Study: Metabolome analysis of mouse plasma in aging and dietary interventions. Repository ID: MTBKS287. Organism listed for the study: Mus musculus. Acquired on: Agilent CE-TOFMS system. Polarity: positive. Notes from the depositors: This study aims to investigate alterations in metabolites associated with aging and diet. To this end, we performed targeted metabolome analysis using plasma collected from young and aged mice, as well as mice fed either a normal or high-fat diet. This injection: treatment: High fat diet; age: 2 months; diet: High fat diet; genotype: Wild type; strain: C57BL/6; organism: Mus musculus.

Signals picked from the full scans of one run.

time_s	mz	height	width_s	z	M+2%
763	267.228	2.4e3	17	-	-
765	66.315	6.8e3	7	-	-
765	66.568	4.6e3	5	-	-
765	135.024	3.3e3	5	-	-
765	64.019	2.9e3	10	-	-
767	162.991	4.9e3	37	-	-
767	297.239	2.7e3	21	-	-
767	182.033	2.9e3	45	-	-
768	116.996	4.9e3	7	-	-
769	66.230	8.0e3	7	-	-
769	66.667	4.3e3	7	-	-
769	118.061	2.6e3	5	-	-
770	67.026	3.2e3	4	-	-
770	297.245	2.4e3	17	-	-
770	164.985	2.3e3	30	-	-
772	117.010	2.5e3	5	-	-
773	66.469	5.4e3	5	-	-
773	66.917	3.3e3	9	-	-
774	67.403	2.4e3	5	-	-
775	139.051	3.3e3	5	-	-
775	68.079	2.6e3	7	-	-
776	210.137	6.8e3	5	-	-
776	77.047	4.1e3	3	-	-
776	64.923	2.2e3	4	-	-
777	68.017	3.9e3	7	-	-
777	153.035	6.5e3	17	-	-
777	67.242	2.9e3	9	-	-
779	201.112	2.2e3	68	-	-
780	83.149	2.7e3	5	-	-
781	67.427	2.3e3	7	-	-
781	66.507	5.2e3	5	-	-
781	51.106	2.3e3	70	-	-
782	66.531	4.9e3	3	-	-
784	107.069	3.5e3	20	-	-
784	66.954	3.3e3	5	-	-
785	267.234	2.3e3	26	-	-
785	87.079	2.6e3	69	-	-
785	117.010	2.5e3	7	-	-
785	267.229	2.2e3	7	-	-
787	429.319	2.2e3	183	1	-
788	162.991	3.6e3	5	-	-
788	101.009	2.6e3	10	-	-
789	66.969	3.1e3	5	-	-
790	84.962	2.5e3	27	-	-
791	66.230	8.0e3	5	-	-
791	153.031	6.6e3	10	-	-
792	385.298	2.2e3	5	-	-
793	425.219	6.7e3	36	-	-
793	66.474	5.3e3	7	-	-
793	93.054	4.2e3	33	-	-
793	66.898	3.4e3	12	-	-
793	297.239	2.5e3	7	-	-
793	164.984	2.4e3	5	-	-
794	107.069	3.5e3	12	-	-
794	67.370	2.6e3	6	-	-
795	101.011	2.5e3	9	-	-
796	297.239	2.5e3	7	-	-
796	51.106	2.3e3	11	-	-
797	66.024	8.7e3	6	-	-
797	67.181	3.2e3	6	-	-
799	162.995	3.3e3	3	-	-
799	251.073	2.7e3	106	-	-
799	66.879	3.3e3	5	-	-
800	107.072	3.9e3	28	-	-
801	83.149	2.5e3	9	-	-
802	67.261	3.1e3	7	-	-
802	64.803	2.2e3	5	-	-
803	267.228	2.2e3	14	-	-
803	66.253	8.0e3	8	-	-
803	138.583	3.4e3	5	-	-
805	67.456	2.4e3	5	-	-
805	182.038	2.4e3	6	-	-
805	64.020	2.8e3	14	-	-
806	68.017	3.8e3	8	-	-
809	129.033	8.3e3	39	-	-
809	297.239	2.6e3	25	-	-
810	311.261	4.2e3	6	-	-
810	87.080	2.7e3	23	-	-
810	457.346	2.7e3	4	-	-
811	101.009	2.5e3	101	-	-
811	137.032	2.2e3	105	-	-
811	129.029	7.8e3	7	-	-
811	67.314	2.5e3	4	-	-
812	66.399	5.8e3	8	-	-
813	97.171	5.6e3	136	-	-
813	97.202	3.5e3	3	-	-
815	68.079	2.7e3	5	-	-
815	203.084	2.2e3	7	-	-
816	66.460	5.5e3	7	-	-
817	67.257	2.6e3	5	-	-
818	425.213	6.1e3	11	-	-
818	165.014	2.5e3	46	-	-
818	67.408	2.4e3	6	-	-
819	153.035	7.2e3	32	-	-
819	93.050	4.5e3	91	-	-
819	162.991	4.2e3	29	-	-
819	164.985	2.4e3	46	-	-
821	144.140	8.0e3	4	-	-
821	66.733	4.0e3	5	-	-
822	66.582	4.7e3	4	-	-
